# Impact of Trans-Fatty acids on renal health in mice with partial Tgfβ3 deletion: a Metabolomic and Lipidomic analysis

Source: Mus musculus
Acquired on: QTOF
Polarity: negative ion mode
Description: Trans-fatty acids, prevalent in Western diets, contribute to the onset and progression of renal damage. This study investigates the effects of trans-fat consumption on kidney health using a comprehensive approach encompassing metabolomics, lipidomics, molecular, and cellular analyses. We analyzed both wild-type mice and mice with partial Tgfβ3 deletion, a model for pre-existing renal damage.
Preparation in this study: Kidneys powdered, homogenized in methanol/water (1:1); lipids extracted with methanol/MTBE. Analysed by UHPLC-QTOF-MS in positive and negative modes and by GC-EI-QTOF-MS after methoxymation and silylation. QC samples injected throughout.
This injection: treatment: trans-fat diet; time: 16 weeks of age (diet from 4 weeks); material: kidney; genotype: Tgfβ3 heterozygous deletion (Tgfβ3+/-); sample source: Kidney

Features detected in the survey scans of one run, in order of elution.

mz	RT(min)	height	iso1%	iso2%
178.977	27.23	1.1e3	-	-
365.889	27.25	1.1e3	-	-
188.933	27.26	1.8e3	-	-
276.897	27.26	1.1e3	-	-
806.980	27.26	9.6e2	-	-
990.944	27.26	9.4e2	-	-
573.790	27.26	9.4e2	-	-
339.875	27.28	1.1e3	-	-
304.984	27.28	9.8e2	-	-
178.951	27.30	1.5e3	-	-
250.145	27.30	1.0e3	-	-
530.866	27.30	9.9e2	-	-
452.850	27.31	9.8e2	-	-
225.915	27.31	9.6e2	-	-
321.897	27.31	9.4e2	-	-
344.861	27.33	1.0e3	-	-
257.919	27.35	1.2e3	-	-
308.907	27.35	1.0e3	-	-
221.025	27.38	1.1e3	-	-
180.913	27.40	2.0e3	-	-
160.976	27.40	2.0e3	-	-
353.858	27.40	1.2e3	-	-
303.883	27.40	1.0e3	-	-
371.902	27.40	9.7e2	-	-
204.955	27.41	1.4e3	-	-
512.971	27.43	1.1e3	-	-
233.945	27.43	1.0e3	-	-
336.877	27.45	1.6e3	-	-
136.894	27.46	1.2e3	-	-
305.864	27.46	1.1e3	-	-
100.953	27.48	3.1e3	-	-
676.793	27.48	1.0e3	-	-
439.889	27.50	1.1e3	-	-
542.824	27.50	9.8e2	-	-
148.954	27.51	1.2e3	-	-
148.950	27.53	1.3e3	-	-
154.992	27.53	9.6e2	-	-
116.986	27.55	1.6e3	-	-
88.933	27.55	1.0e3	-	-
119.931	27.55	9.4e2	-	-
305.861	27.58	1.4e3	-	-
295.991	27.58	1.0e3	-	-
508.875	27.58	1.0e3	-	-
489.826	27.58	1.0e3	-	-
250.144	27.58	9.7e2	-	-
340.204	27.60	9.5e2	-	-
746.965	27.61	9.9e2	-	-
297.901	27.61	9.8e2	-	-
200.987	27.61	9.6e2	-	-
880.085	27.65	1.1e3	-	-
301.932	27.65	9.8e2	-	-
536.815	27.65	9.7e2	-	-
191.931	27.66	1.5e3	-	-
730.051	27.68	9.9e2	-	-
384.864	27.68	9.5e2	-	-
275.905	27.70	1.7e3	-	-
225.897	27.70	1.2e3	-	-
254.987	27.70	1.1e3	-	-
336.877	27.71	1.4e3	-	-
185.924	27.71	1.1e3	-	-
375.843	27.73	2.0e3	-	-
262.911	27.75	1.0e3	-	-
88.934	27.75	9.4e2	-	-
232.891	27.78	1.2e3	-	-
148.953	27.78	1.2e3	-	-
181.926	27.78	1.1e3	-	-
310.860	27.80	1.1e3	-	-
180.904	27.81	3.0e3	-	-
365.889	27.81	1.1e3	-	-
392.883	27.81	1.1e3	-	-
134.988	27.83	9.9e2	-	-
236.928	27.85	1.1e3	-	-
740.080	27.85	9.7e2	-	-
260.916	27.86	1.5e3	-	-
550.797	27.86	9.4e2	-	-
488.830	27.90	1.8e3	-	-
330.897	27.90	1.2e3	-	-
573.790	27.90	9.6e2	-	-
924.939	27.91	9.7e2	-	-
121.030	27.93	1.1e3	-	-
740.961	27.93	1.1e3	-	-
530.865	27.95	1.1e3	-	-
257.920	27.96	1.2e3	-	-
607.039	27.96	9.6e2	-	-
305.915	27.98	1.0e3	-	-
191.001	28.00	1.0e3	-	-
418.847	28.00	9.6e2	-	-
180.913	28.01	1.8e3	-	-
233.945	28.01	1.2e3	-	-
229.917	28.01	1.1e3	-	-
136.895	28.03	1.0e3	-	-
232.893	28.03	1.0e3	-	-
573.790	28.05	9.7e2	-	-
144.870	28.05	9.5e2	-	-
191.949	28.06	2.8e3	-	-
305.862	28.06	1.3e3	-	-
676.966	28.06	9.4e2	-	-
202.938	28.08	2.2e3	-	-
154.991	28.08	1.1e3	-	-
321.893	28.08	1.0e3	-	-
306.861	28.11	1.0e3	-	-
217.952	28.13	1.2e3	-	-
174.907	28.13	1.1e3	-	-
505.803	28.15	1.3e3	-	-
233.930	28.15	1.0e3	-	-
131.967	28.15	9.5e2	-	-
274.864	28.16	1.0e3	-	-
134.988	28.18	1.0e3	-	-
337.869	28.18	9.5e2	-	-
188.947	28.20	1.6e3	-	-
468.832	28.20	1.4e3	-	-
178.953	28.21	1.3e3	-	-
449.970	28.21	1.0e3	-	-
342.851	28.23	1.3e3	-	-
236.928	28.23	1.1e3	-	-
294.886	28.23	9.9e2	-	-
180.899	28.25	3.0e3	-	-
180.913	28.25	1.8e3	-	-
263.867	28.26	2.5e3	-	-
262.911	28.26	1.1e3	-	-
550.799	28.26	1.1e3	-	-
303.914	28.28	1.2e3	-	-
592.832	28.28	1.1e3	-	-
542.824	28.30	1.0e3	-	-
190.977	28.30	9.9e2	-	-
464.878	28.31	1.0e3	-	-
148.953	28.33	1.3e3	-	-
162.933	28.35	1.0e3	-	-
141.889	28.36	9.5e2	-	-
670.029	28.36	9.5e2	-	-
236.949	28.38	1.2e3	-	-
308.907	28.38	1.2e3	-	-
439.889	28.38	9.8e2	-	-
154.990	28.38	9.5e2	-	-
291.884	28.40	1.2e3	-	-
392.882	28.40	1.0e3	-	-
303.882	28.40	9.9e2	-	-
236.928	28.41	1.2e3	-	-
476.831	28.41	1.1e3	-	-
180.900	28.43	3.4e3	-	-
336.859	28.43	1.6e3	-	-
225.915	28.43	1.0e3	-	-
385.981	28.46	2.3e3	-	-
592.835	28.46	1.2e3	-	-
262.912	28.46	9.9e2	-	-
128.997	28.48	1.2e3	-	-
336.868	28.50	1.7e3	-	-
596.007	28.50	1.2e3	-	-
390.875	28.50	1.1e3	-	-
301.932	28.50	1.1e3	-	-
666.062	28.51	1.2e3	-	-
144.922	28.51	1.1e3	-	-
1049.934	28.51	9.9e2	-	-
170.871	28.53	1.9e3	-	-
255.939	28.53	9.9e2	-	-
90.905	28.55	2.8e3	-	-
248.886	28.55	1.1e3	-	-
556.813	28.56	9.7e2	-	-
88.934	28.58	1.3e3	-	-
511.821	28.60	9.9e2	-	-
180.913	28.61	2.3e3	-	-
95.953	28.61	1.3e3	-	-
61.989	28.61	1.2e3	-	-
269.130	28.61	1.0e3	-	-
86.977	28.63	1.5e3	-	-
122.931	28.65	2.0e3	-	-
222.950	28.65	1.6e3	-	-
940.947	28.65	1.3e3	-	-
200.986	28.65	1.0e3	-	-
233.944	28.65	9.8e2	-	-
305.865	28.66	1.4e3	-	-
290.933	28.66	1.2e3	-	-
121.030	28.66	1.1e3	-	-
191.931	28.68	1.7e3	-	-
622.958	28.68	1.1e3	-	-
232.892	28.68	1.1e3	-	-
340.204	28.70	1.0e3	-	-
164.836	28.70	9.8e2	-	-
129.867	28.71	2.5e3	-	-
138.906	28.71	2.0e3	-	-
184.920	28.71	1.3e3	-	-
131.968	28.73	1.0e3	-	-
97.946	28.75	9.7e2	-	-
162.839	28.76	2.4e3	-	-
339.876	28.76	1.3e3	-	-
538.963	28.76	1.0e3	-	-
904.964	28.76	9.4e2	-	-
336.868	28.78	1.6e3	-	-
151.893	28.80	1.3e3	-	-
326.877	28.81	9.7e2	-	-
696.967	28.81	9.7e2	-	-
305.860	28.83	1.4e3	-	-
806.976	28.83	1.3e3	-	-
305.915	28.83	1.2e3	-	-
624.799	28.83	9.8e2	-	-
607.039	28.83	9.4e2	-	-
157.931	28.85	1.1e3	-	-
814.098	28.86	1.0e3	-	-
148.951	28.90	1.3e3	-	-
144.923	28.90	1.1e3	-	-
